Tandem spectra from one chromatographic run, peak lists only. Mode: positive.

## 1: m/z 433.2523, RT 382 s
mass,I (%)
56.051,6.4
61.012,1.8
70.067,100.0
71.070,4.4
72.082,11.5
74.062,2.2
84.046,5.2
84.082,10.9
86.098,15.7
102.057,1.9
104.055,3.3
110.073,6.0
116.072,6.4
120.083,3.9
129.104,6.8
130.088,1.7
136.078,3.5
147.078,3.3
147.115,2.8
167.084,6.9
169.136,5.6
183.152,2.7
185.095,2.7
185.167,3.3
197.131,2.6
203.105,1.8
211.147,1.5
213.163,1.6
215.142,17.2
216.145,1.6
217.137,2.9
229.158,17.7
230.161,1.7
244.132,15.1
244.168,4.9
245.134,1.9

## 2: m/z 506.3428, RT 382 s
mass,I (%)
56.051,2.7
70.067,100.0
71.070,4.4
72.082,7.3
74.062,3.2
84.046,4.2
84.083,9.0
86.098,13.1
101.073,1.7
102.057,1.7
104.055,4.6
110.073,9.8
115.089,1.9
116.073,7.8
120.083,4.0
129.104,8.0
130.052,1.9
136.078,8.0
147.079,6.4
147.115,2.2
155.084,1.7
169.136,6.6
183.152,5.4
185.095,2.0
197.131,4.3
203.106,3.5
211.147,3.2
215.142,1.7
217.137,3.9
229.158,30.1
230.161,3.4
244.132,24.6
244.168,6.7
245.116,2.4
245.135,2.8
440.255,2.1

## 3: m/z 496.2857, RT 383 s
mass,I (%)
56.051,2.3
70.067,100.0
71.070,4.2
72.082,9.3
74.062,2.4
84.046,3.6
84.082,7.7
86.098,14.4
104.055,3.9
110.073,9.7
115.088,1.8
116.072,7.8
120.083,3.8
129.104,6.7
130.052,2.5
136.078,6.6
147.078,8.4
169.136,7.9
183.152,5.1
185.167,2.3
197.131,5.0
203.105,3.5
211.147,3.1
213.163,2.1
215.142,8.9
217.136,3.4
227.106,1.9
229.158,28.0
230.161,3.1
244.132,32.7
244.168,4.5
245.116,2.5
245.135,3.5
263.142,1.8
310.216,1.9
440.255,2.3

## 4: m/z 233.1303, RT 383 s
mass,I (%)
56.051,1.8
70.067,100.0
71.070,4.4
72.046,2.5
72.082,17.2
84.046,3.5
84.083,3.3
86.098,29.5
87.102,1.6
98.062,6.0
98.977,1.2
104.055,1.2
110.073,2.1
114.093,3.5
116.073,6.9
120.083,12.6
127.089,1.8
129.104,3.4
130.052,2.1
138.130,5.9
147.079,3.5
154.076,1.7
167.084,7.3
169.136,3.8
183.152,7.3
185.095,2.2
185.168,8.5
197.132,1.5
211.147,59.5
212.151,6.8
215.142,12.1
217.138,3.4
226.158,1.2
227.106,1.4
229.158,16.2
230.161,1.7

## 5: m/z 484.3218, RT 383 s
mass,I (%)
56.051,2.9
70.067,100.0
71.070,4.7
72.083,9.2
74.062,2.0
84.046,3.2
84.083,7.6
86.098,14.9
101.073,1.3
104.055,4.4
110.073,8.0
115.089,1.6
116.073,6.6
120.083,3.0
129.104,5.4
130.052,1.6
136.078,5.2
147.079,6.0
155.084,1.2
169.136,5.7
183.152,2.9
185.168,1.3
197.132,3.4
203.106,1.9
211.147,1.8
213.163,1.4
215.142,4.0
217.138,2.3
227.106,1.2
229.158,17.7
230.161,1.8
244.132,21.6
244.168,2.4
245.135,2.4
310.215,1.2
440.249,1.5

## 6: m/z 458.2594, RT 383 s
mass,I (%)
56.051,3.1
70.067,100.0
71.070,4.4
72.082,11.2
74.062,1.8
84.046,3.2
84.082,7.6
86.098,17.9
104.055,5.0
110.073,8.2
115.088,1.9
116.072,7.7
120.083,3.9
127.089,1.6
129.104,6.7
130.052,2.3
136.078,5.6
147.078,8.5
155.084,1.6
169.136,9.0
172.118,2.0
183.152,4.1
185.167,2.7
197.131,5.0
203.105,2.3
211.147,2.5
213.163,2.4
215.142,6.9
217.138,4.0
227.106,1.9
229.158,26.1
230.161,2.8
244.132,31.5
244.168,2.8
245.116,1.9
245.135,3.5

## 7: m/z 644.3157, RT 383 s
mass,I (%)
56.051,2.7
70.067,100.0
71.070,4.4
72.082,8.8
84.046,2.5
84.083,6.1
86.098,12.5
104.055,6.5
110.073,6.2
115.089,2.3
116.073,2.6
120.083,3.9
129.104,6.4
130.052,3.3
136.078,6.2
147.079,20.5
169.136,20.7
183.152,6.1
185.095,2.8
185.168,7.3
197.131,11.9
203.106,6.3
211.147,4.4
213.163,9.6
217.137,3.6
226.122,2.9
227.106,5.1
229.158,14.3
244.133,80.3
244.168,4.7
245.116,4.6
245.135,8.2
310.217,6.0
409.286,2.7
428.219,3.8
440.256,6.9

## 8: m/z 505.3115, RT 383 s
mass,I (%)
56.051,2.5
70.067,100.0
71.070,4.8
72.082,7.5
74.062,1.6
84.046,2.9
84.082,7.6
86.098,11.5
104.055,4.8
110.073,8.2
115.088,1.8
116.072,6.4
120.083,3.5
129.104,6.2
130.052,2.7
136.078,7.7
147.078,9.6
169.136,9.2
183.152,4.2
185.095,1.7
185.167,1.6
197.131,5.7
203.105,2.7
211.147,2.6
213.163,2.4
215.142,1.7
217.136,2.5
227.106,1.9
229.158,31.0
230.161,3.5
244.132,37.7
244.168,3.7
245.116,2.1
245.135,4.3
310.216,2.1
440.255,2.2

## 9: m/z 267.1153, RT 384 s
mass,I (%)
55.056,1.7
56.051,3.6
70.067,100.0
71.070,4.6
72.083,39.3
73.086,1.7
84.046,6.7
84.083,5.5
86.098,37.6
87.102,1.9
98.062,3.2
102.057,1.6
104.055,2.7
110.073,2.8
115.089,1.9
116.073,9.1
120.083,14.9
129.104,4.5
130.052,3.7
130.067,1.5
147.079,8.1
154.076,1.6
167.084,6.2
169.136,6.1
185.095,1.8
185.168,12.4
197.131,2.8
213.163,3.2
215.142,4.5
217.138,3.8
227.106,2.3
229.158,18.0
230.161,1.9
244.132,24.5
244.168,4.2
245.133,5.7

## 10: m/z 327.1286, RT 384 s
mass,I (%)
56.051,3.3
70.067,100.0
71.070,4.4
72.083,38.6
84.046,6.2
84.083,6.7
86.098,39.6
98.977,4.0
104.055,6.4
110.074,5.4
115.089,3.9
116.073,12.8
120.083,5.5
129.105,9.5
130.052,5.1
147.079,15.3
167.085,10.3
169.137,16.1
183.153,3.8
185.095,4.3
185.168,20.0
197.132,12.4
211.148,4.8
213.163,10.2
215.143,12.0
217.140,12.4
227.107,7.0
229.159,67.0
230.162,7.1
244.133,96.9
244.169,12.0
245.117,3.3
245.136,15.9
263.143,3.9
310.218,7.1
327.128,3.3

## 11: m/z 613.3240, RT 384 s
mass,I (%)
56.051,3.2
70.067,100.0
71.070,4.3
72.082,8.7
84.046,2.3
84.083,6.2
86.098,11.5
104.055,8.2
110.073,4.4
116.073,2.2
120.083,3.3
129.104,5.4
130.052,3.1
136.078,4.9
147.079,18.9
169.136,18.5
183.152,5.1
185.095,3.4
185.168,5.9
197.131,10.3
203.106,4.4
211.147,3.7
213.163,7.8
217.137,2.3
226.122,1.8
227.106,4.3
229.158,20.7
230.161,2.3
244.132,71.9
244.167,2.9
245.117,3.3
245.136,7.6
310.216,5.0
409.286,2.7
428.219,2.4
440.255,6.5

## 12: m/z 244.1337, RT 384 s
mass,I (%)
55.056,1.2
56.051,2.1
70.067,100.0
71.070,5.1
72.046,3.1
72.082,30.4
73.086,1.3
84.046,5.3
84.083,3.2
86.098,36.3
87.102,2.2
98.062,5.0
110.073,1.8
114.093,2.2
115.089,1.2
116.073,4.6
120.083,8.6
129.104,2.4
130.052,3.8
138.130,5.0
147.079,5.6
154.076,1.5
167.084,4.3
169.136,7.2
183.152,5.0
185.095,1.2
185.168,11.6
197.132,1.3
211.147,35.2
212.151,6.4
215.142,2.4
217.139,3.5
227.106,2.6
229.158,16.8
230.161,1.7
244.132,25.8

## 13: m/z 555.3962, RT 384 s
mass,I (%)
56.051,2.1
70.067,100.0
71.070,4.5
72.082,9.0
84.046,2.1
84.082,6.3
86.098,10.9
104.055,5.1
110.073,4.1
116.072,2.7
120.083,3.0
129.104,5.2
130.052,1.7
136.078,8.8
147.078,11.0
155.084,1.9
169.136,16.4
183.152,4.8
185.095,2.0
185.167,4.2
197.131,10.4
203.105,3.2
211.147,3.4
213.163,5.9
215.142,1.9
217.137,2.0
227.106,2.9
229.158,28.0
230.161,3.1
244.132,57.8
244.167,3.3
245.116,2.2
245.135,6.3
310.216,4.2
409.285,2.1
440.255,4.7

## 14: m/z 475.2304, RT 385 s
mass,I (%)
56.051,3.6
70.067,100.0
71.070,4.6
72.082,10.3
84.046,2.7
84.082,5.8
86.098,14.6
104.055,4.7
110.073,5.7
115.088,1.6
116.072,4.4
120.083,2.3
129.104,4.2
130.052,3.3
136.078,4.1
147.078,14.4
155.084,1.2
169.136,16.8
170.139,1.6
172.118,2.4
183.152,3.6
185.167,4.4
197.131,7.9
203.105,1.8
211.147,1.9
213.163,4.1
215.142,2.2
217.139,3.7
227.106,2.9
229.158,22.2
230.161,2.3
244.132,63.9
244.168,1.6
245.116,1.3
245.135,6.8
310.216,2.1

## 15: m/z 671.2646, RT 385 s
mass,I (%)
70.067,100.0
71.070,4.4
72.082,10.4
84.046,2.0
84.082,3.5
86.098,11.6
101.073,2.0
110.073,2.0
115.088,2.1
120.083,2.4
125.073,1.6
129.104,3.2
130.052,5.6
136.078,3.4
147.078,29.2
169.136,26.4
170.139,2.5
183.152,2.5
185.167,9.8
197.131,13.2
203.105,2.7
211.147,2.2
213.163,11.9
217.136,1.8
226.122,1.7
227.106,5.6
229.158,2.9
244.132,89.4
244.168,2.4
245.118,1.7
245.136,9.5
310.216,6.6
381.290,1.5
409.285,2.6
428.219,1.6
440.255,6.7

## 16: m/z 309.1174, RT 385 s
mass,I (%)
55.056,2.5
56.051,3.4
70.067,100.0
71.070,4.4
72.082,51.1
73.086,2.3
84.046,9.6
84.083,4.4
86.098,41.7
87.102,2.2
98.977,2.3
101.073,1.1
104.055,1.3
110.073,2.4
115.089,2.0
116.073,4.1
120.083,2.5
129.104,2.9
130.052,8.1
130.067,1.1
136.078,1.4
147.079,9.8
167.084,2.3
169.136,15.5
170.139,1.4
183.152,1.6
185.168,12.8
186.171,1.3
197.132,2.1
215.142,2.0
217.140,4.2
227.106,4.0
229.158,21.8
230.161,2.2
244.132,46.6
245.136,4.7

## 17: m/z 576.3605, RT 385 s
mass,I (%)
56.051,2.9
70.067,100.0
71.070,4.5
72.082,10.5
84.046,2.3
84.082,3.8
86.098,10.4
98.062,1.2
101.073,1.1
104.055,3.8
110.073,2.4
115.088,1.7
116.072,1.4
120.083,1.5
129.104,2.1
130.052,3.8
136.078,2.1
147.078,18.7
148.082,1.0
169.136,26.5
170.139,2.4
183.152,3.1
185.095,1.2
185.167,8.5
197.131,10.5
203.105,1.3
211.147,1.7
213.162,8.0
227.105,3.5
229.157,9.8
244.132,82.7
245.135,8.3
310.215,2.5

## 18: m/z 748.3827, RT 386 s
mass,I (%)
70.067,100.0
71.070,6.3
72.082,12.4
84.046,2.2
84.082,1.6
86.098,11.6
101.073,1.5
115.088,1.8
120.083,1.4
129.104,1.3
130.052,7.9
136.078,1.6
147.078,26.0
148.082,2.0
169.136,19.9
170.139,2.8
183.152,1.3
185.167,9.0
186.171,1.4
197.131,8.7
198.135,1.2
203.105,1.4
211.147,1.2
213.163,7.9
214.166,1.4
226.121,1.2
227.106,3.7
229.158,1.1
244.132,55.6
244.166,1.2
245.136,9.2
310.216,3.9
311.219,1.1
428.219,1.0
440.255,2.7

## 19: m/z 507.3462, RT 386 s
mass,I (%)
56.051,2.9
70.067,100.0
71.070,3.8
72.082,8.1
84.046,4.8
84.082,3.2
86.098,8.2
110.073,2.4
129.104,1.0
130.052,6.3
136.078,1.7
147.078,11.9
169.136,14.5
170.139,1.1
183.152,1.2
185.167,3.0
197.131,1.2
227.105,2.2
229.157,8.1
244.132,48.3
245.135,3.1

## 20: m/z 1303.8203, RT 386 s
mass,I (%)
130.052,2.8
147.079,15.0
169.136,14.5
185.168,4.4
197.132,9.4
211.148,1.5
213.163,8.1
227.106,4.2
229.159,4.9
244.133,100.0
245.137,11.1
310.218,8.6
311.221,1.5
381.292,2.6
403.274,2.0
409.288,7.4
410.291,1.9
440.258,24.4
441.261,5.5
546.335,4.8
547.338,1.6
587.333,2.5
613.323,2.5
629.377,3.0
644.314,1.8
646.371,1.5
652.414,24.2
653.417,9.3
654.419,2.2
674.396,41.8
675.399,15.6
676.407,3.0
690.361,7.3
691.364,2.7
696.378,3.1
730.371,1.4

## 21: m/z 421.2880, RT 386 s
mass,I (%)
56.051,3.1
70.067,100.0
71.070,4.5
72.082,15.3
84.046,3.8
84.083,3.5
86.098,16.5
104.055,1.1
110.073,2.5
115.089,1.2
116.073,2.0
120.083,1.3
129.104,1.7
130.052,6.6
136.078,1.6
147.079,11.4
169.136,21.6
170.139,1.9
183.152,1.5
185.168,5.4
197.131,1.4
215.142,1.2
227.106,3.9
229.158,12.8
230.161,1.3
244.132,55.2
245.136,5.2

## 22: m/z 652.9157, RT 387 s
mass,I (%)
70.067,48.7
71.070,2.0
72.083,5.0
86.098,4.8
115.089,1.1
130.052,2.7
147.079,19.2
148.082,1.0
169.137,21.0
170.140,2.0
183.153,1.3
185.168,7.5
197.132,12.4
198.136,1.3
211.148,1.7
213.163,10.8
214.167,1.2
226.123,1.1
227.106,5.0
229.159,1.2
244.133,100.0
245.137,10.3
246.138,1.3
310.218,8.7
311.221,1.5
381.292,2.6
409.288,5.0
410.291,1.2
428.221,1.3
440.258,12.7
441.261,2.6

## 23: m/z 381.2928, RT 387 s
mass,I (%)
55.056,1.9
56.051,2.0
70.067,100.0
71.070,4.6
72.083,28.5
73.086,1.4
84.046,8.4
84.083,3.0
86.098,20.7
87.102,1.2
98.977,1.7
110.073,1.6
116.073,1.1
120.083,1.0
129.105,1.0
130.052,9.8
136.078,1.0
147.079,9.5
169.136,13.1
170.140,1.2
185.168,2.1
227.106,5.0
229.158,9.5
244.133,42.5
245.136,4.1

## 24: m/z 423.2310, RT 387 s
mass,I (%)
56.051,2.7
70.067,100.0
71.070,4.5
72.082,15.0
84.046,4.8
84.083,3.6
86.098,15.2
110.073,2.1
116.073,1.3
120.083,1.1
129.104,1.3
130.052,7.3
136.078,1.6
147.079,10.6
169.136,20.6
170.140,1.8
183.152,1.3
185.168,4.5
215.142,1.1
227.106,4.2
229.158,12.4
230.161,1.3
244.133,49.2
245.136,4.6

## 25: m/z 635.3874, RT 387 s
mass,I (%)
56.051,2.9
70.067,100.0
71.070,4.4
72.082,11.5
84.046,3.4
84.083,2.3
86.098,10.9
98.062,1.1
104.055,2.2
110.073,1.5
115.089,1.1
129.104,1.0
130.052,7.4
136.078,1.2
147.079,21.6
148.082,1.2
169.136,28.0
170.140,2.5
183.152,2.8
185.095,1.3
185.168,13.9
186.171,1.4
197.132,7.0
203.106,1.1
213.163,5.5
227.106,4.6
229.158,7.8
244.132,83.7
245.136,8.9

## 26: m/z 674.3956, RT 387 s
mass,I (%)
70.067,91.3
71.070,3.9
72.082,10.1
84.046,1.1
84.083,1.0
86.098,9.2
101.073,1.3
115.089,1.6
129.104,1.1
130.052,5.7
136.078,1.5
147.079,32.4
148.082,1.6
169.136,29.0
170.140,2.4
183.152,1.3
185.168,10.3
197.132,14.3
198.135,1.4
211.147,1.5
213.163,12.4
214.167,1.2
226.122,1.2
227.106,5.1
229.158,1.1
244.133,100.0
245.136,9.5
310.217,7.5
311.220,1.2
381.291,1.8
409.286,3.3
428.220,1.0
440.256,8.4
441.259,1.9
652.410,1.6
674.391,1.8

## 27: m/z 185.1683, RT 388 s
mass,I (%)
55.056,5.5
70.067,100.0
71.070,4.3
72.082,64.1
73.086,2.9
84.046,14.0
84.083,1.3
86.098,51.3
87.102,2.7
98.062,1.7
98.977,7.3
116.073,1.7
120.083,4.4
130.052,9.8
138.130,2.3
147.079,4.5
169.136,4.4
183.152,1.9
185.168,1.9

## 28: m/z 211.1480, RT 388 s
mass,I (%)
55.056,1.9
70.067,100.0
71.070,3.8
72.083,51.8
73.086,2.4
84.046,5.3
86.099,54.6
87.102,2.6
98.062,4.1
98.978,3.0
101.073,2.6
102.057,1.7
104.055,1.6
110.074,2.1
114.094,3.7
115.089,3.3
116.073,9.6
120.083,12.2
129.105,1.4
130.052,5.3
130.068,1.5
138.130,3.0
147.079,18.5
154.076,1.7
155.157,1.6
167.085,1.1
169.137,16.6
170.140,1.6
181.100,2.0
183.153,8.3
185.168,67.1
186.172,7.6
191.150,1.3
197.132,16.2
198.135,1.9
211.148,92.1

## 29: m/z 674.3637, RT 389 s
mass,I (%)
70.067,80.9
71.070,3.3
72.082,8.8
84.083,1.5
86.098,8.7
101.073,1.3
115.089,1.6
120.083,1.2
129.104,1.6
130.052,5.0
136.078,2.2
147.079,27.6
148.082,1.3
169.136,25.5
170.139,2.2
183.152,1.8
185.168,9.8
197.131,14.1
198.135,1.3
203.106,1.8
211.147,2.0
213.163,12.7
214.166,1.3
217.137,1.1
226.122,1.6
227.106,5.8
229.158,2.9
244.133,100.0
245.136,10.1
310.217,7.7
311.220,1.2
381.291,1.9
409.286,3.3
428.220,1.9
440.256,8.4
441.260,1.8

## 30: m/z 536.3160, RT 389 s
mass,I (%)
56.051,10.9
61.012,1.4
70.067,100.0
71.070,4.5
72.082,6.3
74.062,2.2
84.046,1.5
84.082,3.4
86.098,6.9
104.055,10.3
110.073,1.6
120.083,1.0
129.104,1.2
130.052,1.1
130.088,1.3
136.078,3.1
147.078,3.8
169.136,8.6
175.110,1.2
183.152,2.1
185.094,4.0
185.167,2.8
197.131,2.7
203.105,1.7
213.162,1.5
227.105,1.0
229.157,38.9
230.161,3.5
244.132,30.3
245.135,2.5

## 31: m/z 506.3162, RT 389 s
mass,I (%)
56.051,7.4
70.067,100.0
71.070,4.5
72.082,4.7
74.062,1.9
84.046,1.4
84.082,3.0
86.098,5.9
104.055,19.0
110.073,3.9
116.072,2.9
120.083,1.5
129.104,2.0
130.052,2.4
130.088,1.6
136.078,5.8
141.068,1.3
147.078,8.2
169.136,8.5
175.110,2.4
183.152,3.5
185.095,8.6
185.167,1.5
197.131,4.8
203.105,4.3
211.147,1.6
213.163,2.2
227.106,1.6
229.158,79.9
230.161,9.5
235.147,1.4
244.132,35.0
245.135,3.5
310.216,1.8
316.136,1.9
360.199,3.7

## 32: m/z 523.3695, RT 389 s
mass,I (%)
56.051,9.6
61.012,1.3
70.067,100.0
71.070,4.5
72.082,6.2
74.062,2.2
84.046,1.6
84.083,3.7
86.098,7.1
98.062,1.0
104.055,12.1
110.073,4.0
116.073,1.5
120.083,1.8
129.104,2.1
130.052,1.3
130.088,2.0
136.078,6.7
141.068,1.8
147.079,5.2
157.100,1.8
169.136,11.8
170.140,1.1
175.111,2.1
183.152,4.1
185.095,6.9
185.168,4.0
197.132,4.2
203.106,3.2
213.163,2.5
227.106,1.5
229.158,68.4
230.161,7.9
235.147,1.5
244.133,38.3
245.136,3.8

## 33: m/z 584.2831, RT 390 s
mass,I (%)
56.051,11.8
61.012,2.2
70.067,100.0
71.070,4.6
72.082,4.7
74.062,3.6
84.046,1.4
84.083,3.6
86.098,6.8
98.062,1.5
104.055,17.6
110.073,2.4
116.072,1.5
120.083,1.7
129.104,2.0
130.052,1.6
130.088,3.6
136.078,1.9
141.068,2.4
147.078,6.6
157.099,1.8
169.136,9.3
175.110,2.7
183.152,3.3
185.095,8.2
185.167,3.1
197.131,3.7
203.105,3.6
211.147,1.2
213.163,2.5
227.106,1.5
229.158,49.0
230.161,5.8
244.132,30.6
245.135,3.1
360.198,1.8

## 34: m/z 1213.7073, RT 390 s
mass,I (%)
86.098,3.8
104.055,9.4
136.078,3.2
147.079,13.4
169.137,14.2
183.152,4.3
185.095,6.0
185.168,4.8
197.132,10.0
203.106,8.5
213.163,7.9
227.107,4.6
229.159,83.0
230.162,9.9
244.133,100.0
245.137,10.0
310.218,8.9
360.201,8.4
409.288,7.0
411.194,3.4
427.169,3.3
440.258,22.9
441.261,5.0
512.194,3.3
546.335,4.3
562.300,11.2
584.282,18.8
585.285,5.6
600.248,3.3
652.414,21.6
653.417,7.6
674.396,39.7
675.399,14.1
690.361,8.2
691.364,3.1
730.371,3.2

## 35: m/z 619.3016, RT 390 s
mass,I (%)
56.051,13.2
61.012,2.5
70.067,100.0
71.070,4.8
72.082,3.5
74.062,4.5
84.046,1.2
84.082,2.9
86.098,5.4
98.062,1.4
104.055,16.4
110.073,1.8
112.077,1.0
129.104,1.3
130.052,1.3
130.088,4.0
136.078,1.3
141.068,2.7
147.078,5.3
157.099,1.9
169.136,6.0
175.110,2.6
183.152,2.8
185.095,7.8
185.167,2.1
197.131,2.1
203.105,3.2
213.163,1.7
227.106,1.1
229.158,44.1
230.161,5.6
244.132,22.0
245.135,2.1
360.198,1.4

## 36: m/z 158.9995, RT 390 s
mass,I (%)
55.056,1.5
56.051,1.6
56.966,3.5
70.067,100.0
71.070,4.2
72.082,48.3
73.086,2.0
84.046,6.6
84.083,1.7
86.098,54.3
87.102,2.6
98.062,2.6
98.977,74.3
99.981,1.6
101.010,4.8
101.073,2.2
102.057,1.9
102.970,1.7
104.055,3.4
110.073,3.6
115.089,2.2
116.073,21.7
116.988,9.2
118.067,1.5
118.088,1.4
119.021,1.5
120.083,18.3
121.086,1.5
129.104,1.7
130.052,3.6
130.067,2.8
132.960,1.7
143.120,1.3
147.079,8.5
149.026,1.2
158.999,3.5

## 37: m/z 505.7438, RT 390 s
mass,I (%)
56.051,12.3
61.012,1.2
70.067,100.0
71.070,4.7
72.082,4.3
74.062,2.1
84.046,1.6
84.083,3.1
86.098,4.9
104.055,6.6
110.073,3.1
116.073,1.6
120.083,1.2
129.104,1.3
130.052,1.1
130.088,1.5
136.078,7.7
141.068,2.3
147.079,2.0
157.100,2.2
169.136,3.3
175.111,1.4
183.152,2.9
185.095,5.0
203.106,1.4
229.158,66.7
230.161,7.9
235.147,1.9
244.132,9.7
245.136,1.0

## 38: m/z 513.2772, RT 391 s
mass,I (%)
56.051,12.0
61.012,1.3
70.067,100.0
71.070,4.6
72.082,4.5
74.062,1.9
84.046,1.2
84.082,3.2
86.098,4.9
104.055,7.3
110.073,3.3
116.072,1.4
120.083,1.0
129.104,1.1
130.088,1.1
136.078,6.6
141.068,1.3
157.099,1.2
169.136,2.0
183.152,1.9
185.094,3.3
203.105,1.2
229.157,52.0
230.160,4.9
235.146,1.3
244.131,5.3

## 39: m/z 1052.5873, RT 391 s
mass,I (%)
86.098,2.6
104.055,7.8
136.078,4.6
147.079,2.4
155.084,1.8
169.137,4.1
183.153,3.3
185.095,4.6
197.132,3.3
203.106,5.0
211.148,1.8
213.163,1.7
229.159,100.0
230.162,11.1
235.148,1.7
244.133,25.5
245.136,2.4
310.218,2.1
316.138,2.4
360.201,7.0
411.194,1.8
427.169,1.9
440.258,5.6
471.196,1.9
512.194,2.1
513.277,4.3
562.300,10.6
563.303,2.9
584.282,14.6
585.285,4.1
600.248,2.2
652.414,7.3
653.417,2.6
674.396,8.4
675.399,2.8
690.361,1.9

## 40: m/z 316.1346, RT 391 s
mass,I (%)
56.051,3.1
70.067,45.6
71.070,2.0
72.082,12.3
84.046,2.2
84.083,2.4
86.098,13.7
104.055,6.2
110.073,2.0
116.073,4.3
120.083,2.2
129.104,1.9
130.052,1.5
130.067,1.1
136.078,2.9
147.079,2.9
169.136,3.8
183.152,1.8
185.095,2.1
185.168,3.7
197.132,1.3
203.106,1.2
229.158,100.0
230.161,11.9
235.147,3.5
244.132,11.4
245.135,1.1

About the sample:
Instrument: Q Exactive
Study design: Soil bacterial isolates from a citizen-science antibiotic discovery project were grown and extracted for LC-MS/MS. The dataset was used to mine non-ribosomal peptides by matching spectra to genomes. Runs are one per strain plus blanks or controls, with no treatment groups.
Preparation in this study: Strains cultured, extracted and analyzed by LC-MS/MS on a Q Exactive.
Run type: pooled QC
Dataset: Tiny Earth JGI strains Batch 1
